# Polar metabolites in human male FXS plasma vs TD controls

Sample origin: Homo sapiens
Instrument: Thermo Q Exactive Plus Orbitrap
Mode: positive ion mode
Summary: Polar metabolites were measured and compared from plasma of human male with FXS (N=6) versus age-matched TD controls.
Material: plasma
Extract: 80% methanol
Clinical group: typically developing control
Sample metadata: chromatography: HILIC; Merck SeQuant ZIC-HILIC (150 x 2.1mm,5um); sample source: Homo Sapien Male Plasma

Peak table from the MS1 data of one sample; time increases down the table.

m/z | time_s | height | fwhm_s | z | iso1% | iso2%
164.118 | 75 | 4.1e4 | 12 | - | - | -
219.087 | 75 | 4.0e4 | 20 | - | - | -
482.405 | 75 | 3.4e4 | 9 | - | - | -
168.138 | 75 | 3.2e4 | 16 | - | - | -
178.098 | 77 | 6.4e4 | 41 | - | - | -
154.072 | 77 | 5.4e4 | 72 | - | - | -
200.092 | 77 | 5.1e4 | 54 | - | - | -
203.081 | 77 | 4.9e4 | 16 | - | - | -
206.092 | 77 | 4.9e4 | 23 | - | - | -
164.070 | 77 | 4.1e4 | 10 | - | - | -
141.138 | 80 | 5.4e4 | 67 | - | - | -
284.196 | 80 | 3.2e4 | 16 | - | - | -
365.157 | 81 | 3.5e4 | 14 | - | - | -
127.087 | 83 | 4.7e5 | 6 | - | - | -
146.092 | 83 | 5.2e4 | 19 | - | - | -
230.102 | 83 | 4.5e4 | 29 | - | - | -
218.936 | 83 | 4.4e4 | 12 | - | - | -
198.112 | 83 | 3.5e4 | 22 | - | - | -
208.133 | 84 | 4.6e4 | 13 | - | - | -
135.092 | 84 | 4.4e4 | 69 | - | - | -
158.040 | 84 | 4.0e4 | 10 | - | - | -
172.133 | 84 | 3.6e4 | 13 | - | - | -
126.103 | 85 | 3.7e5 | 67 | - | - | -
182.165 | 85 | 4.7e4 | 38 | - | - | -
278.903 | 85 | 4.6e4 | 16 | - | - | -
121.076 | 85 | 4.5e4 | 25 | - | - | -
233.044 | 85 | 4.0e4 | 16 | - | - | -
205.108 | 85 | 3.9e4 | 13 | - | - | -
206.154 | 87 | 3.8e5 | 49 | 1 | 16 | -
222.123 | 87 | 4.8e4 | 35 | - | - | -
176.082 | 87 | 4.2e4 | 19 | - | - | -
282.119 | 87 | 4.2e4 | 19 | - | - | -
82.066 | 87 | 3.9e4 | 12 | - | - | -
102.103 | 87 | 3.4e4 | 20 | - | - | -
127.087 | 88 | 4.7e5 | 6 | - | - | -
72.081 | 88 | 4.4e5 | 55 | - | - | -
100.051 | 88 | 5.9e4 | 72 | - | - | -
212.084 | 88 | 4.5e4 | 26 | - | - | -
150.091 | 88 | 4.4e4 | 14 | - | - | -
144.138 | 88 | 3.9e4 | 14 | - | - | -
